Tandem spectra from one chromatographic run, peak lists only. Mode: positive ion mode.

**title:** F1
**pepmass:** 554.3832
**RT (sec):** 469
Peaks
89.0627 [0.01]
117.0917 [0.01]
131.0744 [0.01]
133.0892 [0.01]
177.1142 [0.01]
537.3637 [0.01]
551.3707 [0.03]
551.8783 [0.02]
552.3779 [0.02]
554.3837 [1.00]

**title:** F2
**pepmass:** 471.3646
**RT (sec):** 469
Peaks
251.0501 [0.35]
307.1174 [0.38]
363.1817 [0.33]
383.3374 [0.22]
384.3388 [0.21]
425.3570 [0.29]
453.3471 [1.00]
454.3506 [0.51]
469.3005 [0.23]
469.3462 [0.75]

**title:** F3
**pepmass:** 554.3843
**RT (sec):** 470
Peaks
117.0927 [0.01]
133.0894 [0.01]
175.1350 [0.01]
255.1613 [0.01]
313.2025 [0.01]
551.3741 [0.02]
551.8760 [0.01]
552.3744 [0.01]
554.3846 [1.00]

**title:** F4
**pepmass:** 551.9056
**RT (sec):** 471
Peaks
117.0952 [0.17]
175.1373 [0.13]
389.2595 [0.09]
447.2996 [0.10]
504.3451 [0.09]
548.3710 [0.10]
548.8685 [0.38]
549.3820 [1.00]
550.3281 [0.09]
550.3877 [0.38]

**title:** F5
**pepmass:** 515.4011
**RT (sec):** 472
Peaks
95.0864 [0.01]
151.0798 [0.01]
233.0850 [0.02]
283.2723 [0.01]
321.1584 [0.01]
397.2681 [0.01]
482.3247 [0.01]
513.3690 [0.10]
515.4023 [1.00]

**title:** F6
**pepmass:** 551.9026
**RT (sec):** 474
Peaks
59.0506 [0.03]
117.0924 [0.07]
133.0888 [0.04]
233.1762 [0.03]
389.2587 [0.05]
447.3035 [0.06]
505.3412 [0.06]
549.3867 [1.00]
549.8516 [0.03]
550.3905 [0.38]

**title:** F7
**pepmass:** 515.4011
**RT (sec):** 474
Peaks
140.1087 [0.01]
231.0359 [0.01]
233.0808 [0.07]
397.3015 [0.01]
512.3218 [0.01]
513.3651 [0.12]
515.4011 [1.00]

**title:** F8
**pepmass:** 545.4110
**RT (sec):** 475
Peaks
117.0927 [0.02]
261.1152 [0.02]
313.1995 [0.01]
337.1117 [0.07]
389.2571 [0.03]
447.2987 [0.01]
505.3465 [0.02]
543.3447 [0.02]
543.3964 [0.02]
545.4124 [1.00]

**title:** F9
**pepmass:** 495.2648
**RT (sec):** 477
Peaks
327.0732 [0.07]
328.0730 [0.05]
383.1420 [0.32]
384.1424 [0.06]
439.1534 [0.04]
439.2023 [0.49]
440.1998 [0.14]
441.2157 [0.07]
493.3368 [0.50]
495.2667 [1.00]

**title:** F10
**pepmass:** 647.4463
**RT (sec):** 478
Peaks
337.1113 [1.00]
338.1163 [0.11]
365.1414 [0.18]
366.1478 [0.04]
644.4516 [0.08]
645.4546 [0.09]
647.4460 [0.61]

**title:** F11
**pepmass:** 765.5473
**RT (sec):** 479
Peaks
337.1137 [0.02]
449.3111 [0.40]
450.3134 [0.08]
762.4756 [0.03]
762.5308 [0.04]
762.9883 [0.03]
763.4916 [0.03]
763.5438 [0.04]
763.9728 [0.02]
765.5499 [1.00]

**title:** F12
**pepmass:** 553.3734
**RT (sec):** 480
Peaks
115.0777 [0.06]
131.0716 [0.03]
337.1193 [0.02]
422.2265 [0.03]
549.3762 [0.03]
550.2950 [0.03]
550.3884 [0.70]
551.2965 [0.06]
551.3918 [0.23]
553.3735 [1.00]

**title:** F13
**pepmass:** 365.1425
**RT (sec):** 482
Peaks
105.0348 [0.05]
243.1034 [0.07]
319.2009 [0.16]
337.2115 [0.75]
338.2128 [0.12]
339.2168 [0.04]
339.2477 [0.03]
355.2200 [0.15]
363.1802 [0.03]
365.1414 [1.00]

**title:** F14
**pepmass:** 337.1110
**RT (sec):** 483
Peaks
149.0159 [0.02]
267.1634 [0.02]
319.1997 [0.03]
321.2157 [0.02]
335.1867 [0.14]
337.1105 [1.00]

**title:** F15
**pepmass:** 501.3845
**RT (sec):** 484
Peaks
337.2091 [0.01]
339.2283 [0.03]
340.2327 [0.01]
357.2386 [0.01]
442.2212 [0.01]
481.3484 [0.01]
498.2842 [0.03]
498.3765 [0.01]
499.3483 [0.10]
501.3856 [1.00]

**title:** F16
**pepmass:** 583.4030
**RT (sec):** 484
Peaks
117.0923 [0.01]
133.0899 [0.01]
175.1399 [0.01]
267.1625 [0.02]
337.2130 [0.03]
580.3897 [0.01]
580.9010 [0.01]
581.3119 [0.01]
581.4006 [0.02]
583.4041 [1.00]

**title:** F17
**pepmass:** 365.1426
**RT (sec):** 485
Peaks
163.0757 [0.03]
243.1045 [0.08]
319.2012 [0.11]
320.2055 [0.04]
321.2260 [0.03]
337.2111 [0.62]
338.2129 [0.13]
355.2195 [0.08]
363.2259 [0.03]
365.1431 [1.00]

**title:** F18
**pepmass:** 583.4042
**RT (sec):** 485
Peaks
117.0920 [0.01]
267.1611 [0.01]
337.2095 [0.02]
389.2606 [0.01]
505.3455 [0.01]
580.3941 [0.02]
580.8969 [0.01]
581.3063 [0.01]
581.3876 [0.01]
583.4037 [1.00]

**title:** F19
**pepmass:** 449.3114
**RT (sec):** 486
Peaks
362.2655 [0.04]
379.2881 [0.04]
446.2460 [0.02]
447.3167 [0.11]
449.3114 [1.00]

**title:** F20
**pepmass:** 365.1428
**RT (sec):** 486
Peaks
105.0350 [0.06]
158.9676 [0.02]
243.1059 [0.07]
337.1766 [0.03]
337.2118 [0.16]
338.2147 [0.06]
363.2179 [0.03]
365.1424 [1.00]

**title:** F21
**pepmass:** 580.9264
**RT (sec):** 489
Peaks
117.0930 [0.14]
175.1365 [0.12]
180.9929 [0.39]
235.0047 [0.25]
244.9882 [0.15]
263.0007 [1.00]
267.1598 [0.11]
319.0630 [0.13]
449.2010 [0.11]
577.8910 [0.14]

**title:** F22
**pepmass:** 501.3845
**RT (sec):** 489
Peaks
155.1100 [0.04]
226.9530 [0.05]
442.2222 [0.08]
498.2863 [0.13]
498.4233 [0.10]
499.2856 [0.07]
499.3843 [0.36]
501.3848 [1.00]

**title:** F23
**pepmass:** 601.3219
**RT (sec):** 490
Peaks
179.0712 [0.16]
259.0390 [0.19]
315.1023 [0.42]
316.1075 [0.06]
471.1821 [0.10]
499.2525 [0.11]
527.2471 [0.17]
528.2503 [0.05]
545.2573 [0.17]
601.3214 [1.00]

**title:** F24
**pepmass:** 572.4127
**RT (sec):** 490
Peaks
175.1356 [0.11]
261.1113 [0.16]
337.1111 [0.33]
365.1443 [0.27]
389.2610 [0.13]
447.2982 [0.17]
505.3451 [0.13]
563.3875 [0.14]
569.4102 [1.00]
570.4145 [0.52]

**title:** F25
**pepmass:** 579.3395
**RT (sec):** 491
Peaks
162.9837 [0.08]
180.9925 [0.53]
219.0072 [0.09]
235.0042 [0.37]
237.0565 [0.11]
244.9877 [0.23]
262.9996 [1.00]
264.0056 [0.12]
319.0631 [0.14]
449.2018 [0.09]

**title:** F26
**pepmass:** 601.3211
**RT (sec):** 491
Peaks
179.0708 [0.14]
259.0388 [0.17]
315.1024 [0.41]
316.1058 [0.06]
471.1840 [0.11]
499.2519 [0.12]
527.2465 [0.17]
545.2570 [0.17]
546.2612 [0.05]
601.3210 [1.00]

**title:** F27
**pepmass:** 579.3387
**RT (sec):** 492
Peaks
152.9982 [0.08]
162.9818 [0.08]
180.9929 [0.50]
199.0030 [0.08]
235.0043 [0.35]
244.9894 [0.20]
263.0001 [1.00]
264.0034 [0.09]
319.0634 [0.12]
449.2019 [0.08]

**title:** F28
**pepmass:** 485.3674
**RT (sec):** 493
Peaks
482.2896 [0.07]
482.3519 [0.02]
482.3818 [0.02]
483.3124 [0.03]
483.3822 [0.05]
485.3670 [1.00]

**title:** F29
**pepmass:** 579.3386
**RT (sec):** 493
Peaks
152.9972 [0.09]
162.9825 [0.09]
180.9922 [0.47]
199.0043 [0.10]
235.0036 [0.35]
237.0568 [0.09]
244.9890 [0.19]
262.9998 [1.00]
264.0036 [0.11]
319.0646 [0.11]

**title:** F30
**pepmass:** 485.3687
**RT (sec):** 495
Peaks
337.1080 [0.01]
482.2951 [0.01]
482.3868 [0.01]
483.2885 [0.01]
483.3301 [0.01]
483.4011 [0.05]
485.3680 [1.00]

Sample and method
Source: Homo sapiens
Mass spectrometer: impact
Run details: method: C18 reverse phase, positive ESI, Bruker Maxis Impact; clinical group: type 1 diabetes; material: feces; extract: methanol-water (1:1)
Data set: SEED Grants - - Fecal
